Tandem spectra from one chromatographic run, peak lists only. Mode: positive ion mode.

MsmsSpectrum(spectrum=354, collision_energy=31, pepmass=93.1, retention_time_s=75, peaks=[(75.2, 999), (57.1, 65)])

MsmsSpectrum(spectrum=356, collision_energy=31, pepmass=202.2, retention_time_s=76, peaks=[(102.1, 999), (62.2, 84), (146.2, 80), (103.2, 31), (123.2, 15), (84.2, 15), (184.1, 14), (185.0, 12)])

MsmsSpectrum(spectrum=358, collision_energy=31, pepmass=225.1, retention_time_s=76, peaks=[(208.1, 999)])

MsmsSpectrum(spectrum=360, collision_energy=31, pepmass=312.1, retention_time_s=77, peaks=[(294.1, 999), (276.1, 51)])

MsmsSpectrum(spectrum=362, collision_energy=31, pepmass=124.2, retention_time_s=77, peaks=[(107.1, 999)])

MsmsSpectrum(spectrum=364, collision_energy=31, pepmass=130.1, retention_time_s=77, peaks=[(84.1, 999), (102.1, 18), (130.1, 13)])

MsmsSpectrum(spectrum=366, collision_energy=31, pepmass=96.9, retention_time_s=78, peaks=[(69.1, 999), (79.1, 976), (55.1, 423), (67.3, 110), (97.1, 95), (87.2, 41), (68.0, 40)])

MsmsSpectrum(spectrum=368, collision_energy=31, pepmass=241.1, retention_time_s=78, peaks=[(196.1, 999), (128.2, 295), (84.1, 215), (144.2, 172), (197.2, 113), (213.2, 64), (241.1, 60), (168.1, 46), (98.2, 37), (223.2, 30), (158.1, 29), (222.2, 25), (152.2, 24), (85.1, 23)])

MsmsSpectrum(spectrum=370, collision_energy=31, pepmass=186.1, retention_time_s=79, peaks=[(169.1, 999), (140.2, 247), (168.1, 63), (170.2, 11)])

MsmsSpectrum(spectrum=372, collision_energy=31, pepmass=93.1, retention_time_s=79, peaks=[(75.0, 999), (57.2, 105)])

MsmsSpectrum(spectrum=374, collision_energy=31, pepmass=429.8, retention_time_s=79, peaks=[(186.1, 999), (341.1, 697), (413.1, 580), (169.1, 147), (223.0, 112), (370.1, 99), (384.8, 98), (358.7, 75), (353.1, 74), (371.2, 62), (294.0, 61), (407.7, 60), (411.6, 59), (357.3, 59)])

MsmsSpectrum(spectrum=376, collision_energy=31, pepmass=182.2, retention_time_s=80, peaks=[(165.0, 999), (136.1, 189), (166.1, 16)])

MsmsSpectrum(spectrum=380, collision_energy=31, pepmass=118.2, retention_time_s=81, peaks=[(100.1, 999), (72.1, 236), (76.2, 31), (58.1, 20)])

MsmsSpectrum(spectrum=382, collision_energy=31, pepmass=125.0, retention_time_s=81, peaks=[(107.1, 999), (97.1, 271), (69.2, 177), (81.1, 169), (82.1, 127), (96.1, 117), (106.1, 99), (125.1, 87), (68.2, 76), (108.1, 59), (83.2, 40), (79.2, 36), (95.1, 32), (57.1, 27)])

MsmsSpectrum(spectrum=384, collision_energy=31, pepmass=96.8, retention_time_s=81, peaks=[(79.1, 999), (69.2, 761), (55.1, 253), (97.2, 69), (67.2, 47), (68.3, 38), (87.3, 34), (88.2, 17)])

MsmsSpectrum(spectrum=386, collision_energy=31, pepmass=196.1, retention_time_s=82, peaks=[(178.0, 999), (196.0, 302), (179.0, 75), (164.0, 37), (150.1, 17)])

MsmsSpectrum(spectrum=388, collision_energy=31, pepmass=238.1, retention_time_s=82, peaks=[(220.1, 999), (194.1, 253), (192.1, 100), (221.1, 100), (178.1, 53), (202.1, 28), (195.2, 27), (193.4, 21)])

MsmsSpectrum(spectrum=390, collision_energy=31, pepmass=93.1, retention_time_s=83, peaks=[(75.1, 999), (57.1, 108)])

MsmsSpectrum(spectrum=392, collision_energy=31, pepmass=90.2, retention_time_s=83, peaks=[(72.1, 999), (62.0, 548), (61.2, 145), (73.1, 47), (70.8, 16), (90.3, 16), (58.2, 11)])

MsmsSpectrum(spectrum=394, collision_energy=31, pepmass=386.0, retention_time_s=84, peaks=[(250.0, 999), (134.1, 70), (232.0, 25), (137.2, 22)])

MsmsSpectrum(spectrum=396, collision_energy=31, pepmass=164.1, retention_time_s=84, peaks=[(132.0, 999), (107.2, 661), (134.0, 579), (137.1, 387), (146.1, 348), (118.0, 274), (164.1, 253), (147.1, 209), (89.1, 179), (145.1, 152), (108.2, 75), (136.1, 68), (149.9, 66), (119.2, 65)])

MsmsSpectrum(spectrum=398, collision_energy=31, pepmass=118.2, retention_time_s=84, peaks=[(72.1, 999), (100.1, 188)])

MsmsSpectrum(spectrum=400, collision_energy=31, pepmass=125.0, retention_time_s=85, peaks=[(107.1, 999), (97.2, 343), (69.1, 254), (81.1, 201), (82.1, 193), (108.1, 142), (125.2, 117), (68.1, 112), (106.0, 87), (96.1, 79), (83.1, 58), (98.2, 42), (57.1, 37), (93.2, 33)])

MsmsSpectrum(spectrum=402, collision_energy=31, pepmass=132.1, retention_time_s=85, peaks=[(86.2, 999)])

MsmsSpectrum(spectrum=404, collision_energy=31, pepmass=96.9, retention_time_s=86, peaks=[(69.1, 999), (55.2, 961), (53.2, 752)])

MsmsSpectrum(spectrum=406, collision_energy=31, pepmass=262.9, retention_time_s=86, peaks=[(132.1, 999), (230.9, 155), (173.1, 64), (187.0, 62), (86.2, 46), (245.2, 37), (244.1, 30), (217.0, 17), (216.1, 17), (213.1, 15)])

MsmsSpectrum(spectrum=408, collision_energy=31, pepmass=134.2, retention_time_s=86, peaks=[(87.2, 999), (86.2, 678), (88.1, 149)])

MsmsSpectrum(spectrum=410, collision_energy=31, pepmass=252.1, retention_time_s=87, peaks=[(234.0, 999), (206.1, 612), (136.1, 374), (162.1, 329), (192.1, 136), (235.2, 114), (188.1, 70), (207.2, 46), (137.1, 28), (163.1, 27), (193.1, 15), (229.1, 12)])

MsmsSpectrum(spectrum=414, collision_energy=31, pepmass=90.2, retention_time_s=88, peaks=[(61.1, 999)])

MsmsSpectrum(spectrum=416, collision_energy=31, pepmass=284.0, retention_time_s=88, peaks=[(152.2, 999)])

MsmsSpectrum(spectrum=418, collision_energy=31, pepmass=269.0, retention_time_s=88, peaks=[(137.2, 999)])

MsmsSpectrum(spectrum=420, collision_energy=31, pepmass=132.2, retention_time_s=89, peaks=[(86.1, 999)])

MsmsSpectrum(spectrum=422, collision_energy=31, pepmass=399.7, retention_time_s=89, peaks=[(328.2, 999), (381.5, 760), (382.4, 579), (385.2, 559), (253.5, 455), (165.2, 428), (327.3, 404), (312.2, 368), (237.1, 358), (365.3, 326), (163.9, 312), (342.5, 297), (223.1, 283), (364.2, 282)])

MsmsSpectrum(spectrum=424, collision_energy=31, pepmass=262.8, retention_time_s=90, peaks=[(244.0, 999), (204.3, 895), (216.0, 622), (231.1, 506), (149.2, 436), (173.0, 427), (245.1, 426), (187.1, 392), (230.5, 364), (148.0, 268), (193.1, 266), (217.2, 242), (152.2, 192), (194.1, 177)])

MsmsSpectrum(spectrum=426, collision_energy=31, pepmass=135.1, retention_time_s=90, peaks=[(89.1, 999), (86.2, 11)])

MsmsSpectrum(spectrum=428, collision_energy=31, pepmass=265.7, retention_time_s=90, peaks=[(191.0, 999), (132.2, 313), (251.1, 312), (219.0, 286), (247.1, 276), (248.1, 144), (131.6, 116), (234.1, 104), (192.1, 99), (156.2, 87), (176.1, 66), (237.1, 50), (221.1, 48), (134.2, 48)])

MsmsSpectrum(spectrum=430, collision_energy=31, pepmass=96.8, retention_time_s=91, peaks=[(69.0, 999), (55.1, 470)])

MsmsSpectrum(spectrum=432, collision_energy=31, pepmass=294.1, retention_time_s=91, peaks=[(276.2, 999), (248.2, 10)])

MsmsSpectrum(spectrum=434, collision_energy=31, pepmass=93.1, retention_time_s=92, peaks=[(75.1, 999)])

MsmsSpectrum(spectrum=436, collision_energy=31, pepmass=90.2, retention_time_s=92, peaks=[(72.1, 999), (62.0, 565), (60.9, 112), (73.1, 46), (57.8, 33), (59.4, 21)])

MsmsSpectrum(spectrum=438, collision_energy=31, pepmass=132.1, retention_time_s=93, peaks=[(86.1, 999)])

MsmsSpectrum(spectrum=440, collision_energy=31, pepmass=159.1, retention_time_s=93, peaks=[(99.2, 999), (100.1, 599), (141.0, 201), (117.1, 107)])

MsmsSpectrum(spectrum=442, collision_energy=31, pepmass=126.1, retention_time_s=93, peaks=[(109.1, 999)])

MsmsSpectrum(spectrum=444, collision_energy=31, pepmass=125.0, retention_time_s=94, peaks=[(107.1, 999), (69.2, 532), (97.2, 381), (96.2, 222), (125.2, 213), (82.1, 205), (81.1, 183), (68.3, 172), (106.0, 136), (57.2, 104), (83.1, 86), (79.2, 77), (109.2, 73), (92.9, 50)])

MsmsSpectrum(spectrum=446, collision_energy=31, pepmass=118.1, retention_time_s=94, peaks=[(72.1, 999), (100.1, 38)])

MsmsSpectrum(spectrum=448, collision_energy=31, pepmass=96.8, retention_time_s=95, peaks=[(79.1, 999), (69.2, 470), (55.1, 295), (68.5, 101), (57.2, 19), (66.9, 13), (81.2, 12)])

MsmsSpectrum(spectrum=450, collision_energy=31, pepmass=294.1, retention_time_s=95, peaks=[(276.1, 999)])

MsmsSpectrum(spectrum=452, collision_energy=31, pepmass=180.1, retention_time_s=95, peaks=[(137.2, 999), (180.1, 537), (163.1, 480), (162.1, 347), (135.1, 316), (110.1, 218), (134.1, 217), (133.2, 167), (152.2, 91), (138.2, 83), (165.1, 51), (111.2, 35), (136.3, 31), (161.1, 31)])

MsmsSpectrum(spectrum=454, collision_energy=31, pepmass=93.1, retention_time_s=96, peaks=[(75.1, 999), (57.1, 114)])

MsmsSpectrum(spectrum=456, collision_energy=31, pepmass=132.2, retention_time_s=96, peaks=[(86.1, 999)])

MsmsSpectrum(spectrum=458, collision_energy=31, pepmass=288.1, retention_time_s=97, peaks=[(270.1, 999), (153.1, 14)])

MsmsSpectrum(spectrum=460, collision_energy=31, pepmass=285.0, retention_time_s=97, peaks=[(153.1, 999)])

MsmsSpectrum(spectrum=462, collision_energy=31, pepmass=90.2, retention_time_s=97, peaks=[(72.2, 999), (62.1, 464), (61.3, 299), (59.6, 30), (90.3, 16), (58.2, 14), (73.1, 12), (57.0, 11)])

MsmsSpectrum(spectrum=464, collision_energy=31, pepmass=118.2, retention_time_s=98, peaks=[(72.1, 999), (100.2, 33)])

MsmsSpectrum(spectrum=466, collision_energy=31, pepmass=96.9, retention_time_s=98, peaks=[(79.1, 999), (69.2, 618), (55.2, 301), (68.6, 107), (97.1, 68), (67.0, 24)])

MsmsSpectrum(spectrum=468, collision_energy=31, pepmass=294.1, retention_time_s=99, peaks=[(276.1, 999)])

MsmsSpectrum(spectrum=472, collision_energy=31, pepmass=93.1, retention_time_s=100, peaks=[(75.1, 999), (57.2, 126)])

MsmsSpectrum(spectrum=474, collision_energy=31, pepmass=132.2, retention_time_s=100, peaks=[(86.1, 999)])

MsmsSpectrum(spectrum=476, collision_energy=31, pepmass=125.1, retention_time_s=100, peaks=[(107.1, 999), (69.1, 487), (97.1, 326), (81.1, 253), (125.1, 185), (82.2, 135), (106.2, 102), (68.2, 94), (96.2, 91), (83.2, 68), (108.1, 65), (93.2, 55), (79.0, 46), (57.2, 28)])

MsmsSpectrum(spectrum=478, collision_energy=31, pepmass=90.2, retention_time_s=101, peaks=[(72.2, 999), (62.1, 540), (61.3, 163), (60.2, 42), (73.2, 28), (90.2, 20), (56.9, 11)])

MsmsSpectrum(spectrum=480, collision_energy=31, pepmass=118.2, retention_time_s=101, peaks=[(72.1, 999), (100.1, 22)])

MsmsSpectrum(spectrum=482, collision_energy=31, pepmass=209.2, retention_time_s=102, peaks=[(192.2, 999), (163.1, 19), (94.2, 12)])

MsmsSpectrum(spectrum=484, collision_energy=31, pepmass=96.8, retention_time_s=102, peaks=[(69.1, 999), (79.1, 824), (55.2, 384), (68.3, 45), (67.2, 41), (88.1, 26), (77.9, 24), (81.1, 16), (51.1, 15), (89.9, 11)])

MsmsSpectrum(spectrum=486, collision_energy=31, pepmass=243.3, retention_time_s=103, peaks=[(193.3, 999), (215.3, 166), (173.2, 95), (123.2, 55), (102.2, 31), (164.7, 21), (202.0, 13), (81.2, 11)])

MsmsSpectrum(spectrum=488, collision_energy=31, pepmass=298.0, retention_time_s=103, peaks=[(152.2, 999)])

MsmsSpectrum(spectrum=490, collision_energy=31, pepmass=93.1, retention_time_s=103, peaks=[(75.1, 999), (57.1, 118)])

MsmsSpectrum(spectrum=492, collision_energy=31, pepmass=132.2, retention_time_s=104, peaks=[(86.2, 999)])

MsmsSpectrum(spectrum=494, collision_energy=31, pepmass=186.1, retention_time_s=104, peaks=[(167.1, 999), (169.1, 819), (110.1, 630), (168.3, 569), (170.0, 496), (157.1, 250), (123.2, 208), (140.1, 173), (139.2, 149), (143.1, 138), (158.1, 114), (151.2, 112), (120.1, 92), (111.1, 87)])

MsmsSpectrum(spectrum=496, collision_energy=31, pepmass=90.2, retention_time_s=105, peaks=[(72.1, 999), (62.2, 469), (61.6, 276), (73.2, 47), (90.1, 46), (60.8, 46), (58.4, 22), (57.1, 10)])

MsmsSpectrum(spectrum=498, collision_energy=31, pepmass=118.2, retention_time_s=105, peaks=[(72.1, 999), (100.1, 20)])

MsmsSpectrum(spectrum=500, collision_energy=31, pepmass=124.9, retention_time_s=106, peaks=[(107.2, 999), (97.1, 217), (69.2, 197), (68.1, 132), (81.2, 128), (82.1, 104), (125.2, 103), (96.1, 93), (106.1, 62), (83.2, 58), (95.0, 58), (79.1, 43), (57.1, 35), (108.1, 20)])

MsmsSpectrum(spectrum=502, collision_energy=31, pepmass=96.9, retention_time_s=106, peaks=[(79.2, 999), (69.2, 784), (55.0, 267), (67.2, 146), (97.2, 129), (68.2, 54), (59.1, 29), (78.1, 27)])

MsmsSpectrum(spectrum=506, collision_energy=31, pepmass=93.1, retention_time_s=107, peaks=[(75.1, 999), (57.1, 107), (77.1, 14)])

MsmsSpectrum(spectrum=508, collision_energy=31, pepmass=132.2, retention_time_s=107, peaks=[(86.3, 999)])

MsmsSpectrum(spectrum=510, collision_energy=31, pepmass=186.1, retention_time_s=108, peaks=[(134.1, 999), (167.1, 241), (169.1, 160), (168.2, 143), (110.1, 129), (170.0, 126), (135.1, 47), (139.1, 47), (157.1, 46), (140.1, 42), (123.1, 40), (149.1, 27), (143.1, 27), (151.2, 24)])

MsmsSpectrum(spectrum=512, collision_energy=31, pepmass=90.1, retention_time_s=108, peaks=[(72.1, 999), (61.5, 356), (62.2, 315), (73.2, 82), (58.2, 49), (60.1, 27), (90.2, 26), (71.0, 13)])

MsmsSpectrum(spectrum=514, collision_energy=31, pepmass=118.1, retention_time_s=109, peaks=[(72.1, 999), (100.2, 15)])

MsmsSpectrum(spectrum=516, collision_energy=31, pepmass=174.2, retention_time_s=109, peaks=[(128.2, 999), (127.2, 251), (129.2, 41), (157.1, 37), (126.3, 21), (156.1, 21)])

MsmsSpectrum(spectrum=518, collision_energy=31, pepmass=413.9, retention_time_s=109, peaks=[(277.9, 999), (260.1, 328), (242.1, 271), (224.1, 161), (137.1, 144), (200.1, 73), (218.1, 41), (130.1, 20)])

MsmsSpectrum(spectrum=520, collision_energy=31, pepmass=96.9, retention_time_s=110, peaks=[(69.2, 999), (79.2, 355), (70.4, 153), (55.2, 143)])

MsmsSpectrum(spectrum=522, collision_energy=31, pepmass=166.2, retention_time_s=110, peaks=[(120.1, 999), (149.0, 28)])

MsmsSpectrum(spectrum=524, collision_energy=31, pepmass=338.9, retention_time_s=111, peaks=[(174.1, 999), (166.1, 819), (120.2, 73), (128.2, 43), (167.2, 11)])

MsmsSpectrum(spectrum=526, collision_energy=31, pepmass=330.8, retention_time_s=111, peaks=[(166.1, 999), (120.1, 67)])

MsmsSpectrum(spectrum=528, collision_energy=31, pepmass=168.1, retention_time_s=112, peaks=[(121.1, 999), (120.2, 217), (122.2, 55), (150.1, 51), (149.1, 13)])

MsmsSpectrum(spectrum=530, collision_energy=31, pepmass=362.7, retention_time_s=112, peaks=[(344.1, 999), (194.2, 508), (345.2, 390), (316.0, 343), (166.1, 249), (249.0, 224), (319.1, 171), (346.4, 153), (307.7, 151), (197.0, 130), (330.2, 109), (333.7, 106), (196.2, 99), (317.1, 92)])

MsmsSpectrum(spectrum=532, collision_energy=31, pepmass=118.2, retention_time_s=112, peaks=[(72.1, 999), (100.1, 25), (118.1, 20)])

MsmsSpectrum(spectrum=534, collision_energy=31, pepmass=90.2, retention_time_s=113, peaks=[(72.0, 999), (61.9, 564), (60.9, 131), (73.3, 21), (58.2, 11)])

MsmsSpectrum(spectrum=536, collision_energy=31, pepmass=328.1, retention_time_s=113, peaks=[(310.1, 999)])

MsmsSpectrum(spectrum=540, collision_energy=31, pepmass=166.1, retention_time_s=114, peaks=[(120.1, 999), (149.0, 45)])

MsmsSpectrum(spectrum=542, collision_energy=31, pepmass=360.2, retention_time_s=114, peaks=[(198.1, 999), (180.1, 46), (124.1, 38)])

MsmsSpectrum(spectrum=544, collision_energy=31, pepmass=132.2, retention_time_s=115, peaks=[(86.2, 999)])

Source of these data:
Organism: Rattus norvegicus
Acquired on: Thermo Q Exactive Orbitrap
Method: positive mode, reversed phase C18-PFP
Material: brain tissue
Run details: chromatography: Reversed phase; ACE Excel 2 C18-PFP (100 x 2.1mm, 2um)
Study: Cocaine administration and withdrawal
Accession: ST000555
